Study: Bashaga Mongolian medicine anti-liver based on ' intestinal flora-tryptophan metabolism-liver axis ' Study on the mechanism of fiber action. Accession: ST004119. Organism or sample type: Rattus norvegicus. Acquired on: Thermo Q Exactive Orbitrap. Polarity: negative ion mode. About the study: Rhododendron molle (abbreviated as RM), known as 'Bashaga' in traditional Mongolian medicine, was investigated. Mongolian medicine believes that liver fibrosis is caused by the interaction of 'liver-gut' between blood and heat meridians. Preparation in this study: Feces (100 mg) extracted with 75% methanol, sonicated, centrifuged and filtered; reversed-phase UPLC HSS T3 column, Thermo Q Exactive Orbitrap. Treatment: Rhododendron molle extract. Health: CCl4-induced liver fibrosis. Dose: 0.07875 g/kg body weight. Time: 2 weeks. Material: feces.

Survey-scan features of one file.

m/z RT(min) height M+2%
117.927 0.77 6.8e5 -
245.895 0.92 1.2e6 -
243.899 0.95 2.9e6 -
146.938 0.99 6.0e5 -
209.948 1.10 5.1e6 14
275.906 1.13 9.6e5 14
134.893 1.13 8.2e5 -
272.959 1.17 3.9e7 27
289.949 1.17 2.3e7 25
158.978 1.17 1.3e7 15
386.939 1.17 1.1e7 -
306.939 1.17 1.0e7 27
288.936 1.17 7.5e6 13
402.917 1.17 6.5e6 29
387.940 1.17 5.2e6 -
244.964 1.17 4.8e6 29
388.936 1.17 4.7e6 -
175.968 1.17 3.6e6 14
192.958 1.17 3.3e6 14
261.954 1.17 2.7e6 28
516.897 1.17 2.7e6 -
262.930 1.17 2.6e6 48
500.920 1.17 2.5e6 -
130.982 1.17 2.3e6 13
472.925 1.17 2.2e6 -
305.927 1.17 1.7e6 12
403.929 1.17 1.7e6 -
159.978 1.17 1.6e6 -
278.944 1.17 1.2e6 28
114.988 1.17 1.2e6 16
358.944 1.17 1.1e6 -
419.907 1.17 1.1e6 21
279.920 1.17 1.1e6 58
418.893 1.17 8.9e5 -
404.930 1.17 7.7e5 -
304.908 1.17 7.5e5 21
405.927 1.17 7.3e5 -
276.954 1.17 7.0e5 -
146.960 1.17 6.3e5 -
115.919 1.20 1.8e6 -
178.977 1.27 1.2e7 -
206.972 1.27 3.9e6 -
150.982 1.27 1.2e6 -
134.987 1.27 9.6e5 -
424.908 1.27 9.4e5 -
259.079 1.27 7.5e5 -
408.934 1.27 6.8e5 -
340.946 1.27 5.7e5 -
226.966 1.31 5.5e6 -
112.984 1.31 3.5e6 -
115.920 1.31 2.4e6 -
394.889 1.31 1.6e6 -
129.975 1.31 1.2e6 -
264.934 1.31 1.1e6 -
128.958 1.31 1.1e6 -
362.941 1.31 9.9e5 -
248.960 1.31 9.8e5 -
180.972 1.31 8.4e5 -
326.902 1.31 8.1e5 -
280.908 1.31 7.0e5 -
243.956 1.31 6.4e5 -
146.965 1.42 1.6e6 -
219.845 1.45 1.4e6 -
241.012 1.45 1.2e6 27
221.842 1.45 8.5e5 -
260.035 1.45 6.5e5 -
146.045 1.49 1.1e7 -
215.032 1.49 3.4e6 31
160.841 1.49 3.2e6 -
162.838 1.49 3.2e6 -
134.894 1.49 1.8e6 -
128.034 1.49 1.2e6 -
226.039 1.49 1.1e6 -
235.942 1.49 7.4e5 -
207.836 1.49 6.1e5 -
205.839 1.49 6.0e5 -
273.038 1.49 5.9e5 -
174.088 1.56 4.1e6 -
131.081 1.56 3.8e6 -
179.055 1.56 6.8e5 -
170.832 1.59 1.3e6 54
256.059 1.59 1.1e6 32
303.921 1.59 1.0e6 60
168.835 1.59 9.2e5 -
227.023 1.59 8.4e5 -
141.867 1.59 5.8e5 -
273.911 1.63 2.3e6 60
139.006 1.67 6.8e5 -
377.086 1.67 5.7e5 29
185.021 1.70 1.6e6 -
283.078 1.70 1.3e6 -
404.105 1.70 8.8e5 -
187.108 1.77 7.6e5 -
197.852 1.84 6.9e5 -
178.977 1.84 6.6e5 -
214.880 1.84 6.1e5 -
241.899 1.88 7.3e5 -
209.949 1.88 7.0e5 13
146.938 2.02 6.8e5 -
245.895 2.06 1.1e6 14
